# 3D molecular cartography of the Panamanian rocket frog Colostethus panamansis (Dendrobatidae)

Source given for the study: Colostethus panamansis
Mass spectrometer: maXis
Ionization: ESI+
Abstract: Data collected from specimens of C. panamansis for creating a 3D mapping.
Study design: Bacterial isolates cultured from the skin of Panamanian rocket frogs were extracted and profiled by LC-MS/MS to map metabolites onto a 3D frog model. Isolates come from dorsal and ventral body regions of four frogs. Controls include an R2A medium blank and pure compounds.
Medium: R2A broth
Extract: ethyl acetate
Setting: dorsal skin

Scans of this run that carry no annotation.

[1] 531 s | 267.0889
182.0493 100
134.0464 24
183.0480 13
184.0430 13
205.0528 7
188.1217 7
188.0985 7
149.9978 7
243.0010 7
224.0098 6

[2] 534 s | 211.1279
138.1277 100
183.1487 67
114.0917 61
154.0712 61
98.0603 54
165.0228 29
139.1312 28
194.1166 19
184.1523 19
155.1513 15

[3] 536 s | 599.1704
321.1294 100
301.0732 37
322.1320 20
323.0565 6
323.1344 5

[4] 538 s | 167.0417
151.0236 100
134.0135 13
149.0445 13
115.0049 12
152.0300 11
133.0129 11
95.0500 10
160.9943 7
153.0222 7
148.0477 6

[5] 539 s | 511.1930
267.1087 100
301.0869 13
279.1210 10
268.1146 8
335.1299 8
347.8935 8
370.2274 8
130.0643 7
207.0964 7
265.1091 7

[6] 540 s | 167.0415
151.0240 100
152.0239 25
133.0128 21
134.0126 15
149.0397 10
115.0061 9
131.0298 7
100.9585 6
157.0039 6
137.0062 6

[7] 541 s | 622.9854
540.0049 100
477.9898 41
558.0165 37
475.9926 24
393.9704 24
455.9868 20
413.9753 16
331.9536 13
415.9709 12
541.0064 11

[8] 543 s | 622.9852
540.0048 100
477.9892 41
558.0150 40
475.9916 28
455.9868 21
393.9695 19
413.9754 16
415.9717 14
331.9524 14
541.0057 14

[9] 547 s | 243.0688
172.0852 100
216.0751 65
198.0640 64
145.0727 30
170.0681 19
173.0889 14
217.0785 10
120.0813 9
172.1426 6
130.0626 5

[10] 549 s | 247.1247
120.0798 100
174.1264 95
121.0847 25
103.0537 23
219.1469 21
175.1296 21
118.0654 11
117.0686 11
129.0710 11
113.0350 10

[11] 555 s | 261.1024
144.0791 100
252.1222 14
227.0406 12
225.0390 12
130.0686 8
246.0986 7
190.1583 7
111.0809 6
237.0973 6
146.0623 6

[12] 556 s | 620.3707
540.0042 100
477.9893 36
558.0157 31
475.9928 24
393.9697 21
455.9860 16
415.9732 11
331.9539 10
541.0081 9
413.9756 8

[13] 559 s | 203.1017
144.0801 100
145.0849 40
117.0715 26
143.0744 12
103.0543 8
184.9579 7
176.9654 7
106.0690 7
141.0193 7
165.9141 5

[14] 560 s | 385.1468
367.1617 100
255.1111 98
257.1170 28
283.1002 27
317.1135 25
302.1201 24
348.1820 22
212.0519 21
163.1535 20
287.1134 19

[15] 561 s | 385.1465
255.1120 100
367.1660 62
301.1160 36
145.0770 31
311.0959 30
226.1783 24
127.0886 19
123.1173 19
179.0776 18
139.1122 18

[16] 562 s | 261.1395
120.0808 100
216.1385 25
188.1431 24
121.0811 9
226.0391 9
113.0328 8
170.1032 6
131.0513 5
103.0566 5
148.0758 5

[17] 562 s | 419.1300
289.0993 100
401.1524 50
291.0999 17
345.0930 17
402.1459 16
290.1056 15
371.1444 13
149.9607 11
317.0915 10
321.1482 10

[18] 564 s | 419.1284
289.0952 100
317.0846 46
301.1160 33
401.1427 33
356.1193 32
227.0399 29
182.0810 26
221.0070 26
193.0370 26
115.0896 25

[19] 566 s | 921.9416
175.0387 100
546.2421 98
440.2476 94
306.9745 87
837.3338 83
461.0097 78
537.0332 76
211.1401 75
617.9965 73
422.1349 72

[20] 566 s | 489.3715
444.3460 100
445.3528 23
444.3003 17
446.3431 14
426.3366 9
369.0902 8
309.2142 7
290.1304 7
447.3571 7
333.1654 7

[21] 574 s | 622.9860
540.0054 100
477.9882 43
558.0154 28
475.9903 22
393.9689 19
455.9867 18
541.0074 14
415.9718 12
413.9756 10
331.9531 9

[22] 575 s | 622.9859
540.0047 100
477.9879 43
558.0172 36
475.9926 29
455.9888 23
393.9704 22
413.9767 16
415.9730 12
331.9539 11
541.0072 11

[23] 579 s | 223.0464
209.0123 100
190.9980 82
208.0389 71
163.0380 44
207.0366 43
165.0100 32
189.0533 29
213.0142 29
176.0165 27
121.0232 27

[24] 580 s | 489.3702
444.3489 100
445.3520 44
446.3560 16
359.1166 10
442.3486 8
408.3294 7
350.1244 6
357.1758 6
426.3415 6
298.3127 6

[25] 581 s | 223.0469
207.0320 100
190.9999 70
209.0130 58
210.0130 49
192.0015 39
161.1318 36
169.0758 30
166.0831 23
138.0978 23
219.9380 21

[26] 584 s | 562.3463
256.2634 100
130.0860 85
147.1130 80
129.1028 68
179.0358 67
324.1614 62
150.0566 42
133.0324 40
307.1358 30
257.2654 30

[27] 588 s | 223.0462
207.0261 100
134.0853 98
106.0347 98
209.0219 95
153.0076 94
214.9845 91
137.0951 84
197.0141 78
163.0437 67
189.0180 66

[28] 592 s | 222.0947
209.0123 100
191.0015 75
207.0368 58
210.0099 25
103.0594 21
185.9131 16
121.0832 14
151.0068 14
208.0419 14
146.0602 13

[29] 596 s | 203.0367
186.0488 100
185.0419 82
125.0049 15
187.0533 11
109.0117 10
184.0322 8
97.0122 6
150.9556 4

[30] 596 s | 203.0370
186.0484 100
185.0407 72
109.0132 11
187.0367 7
188.0449 6
184.0343 6
97.0094 5
153.0691 5
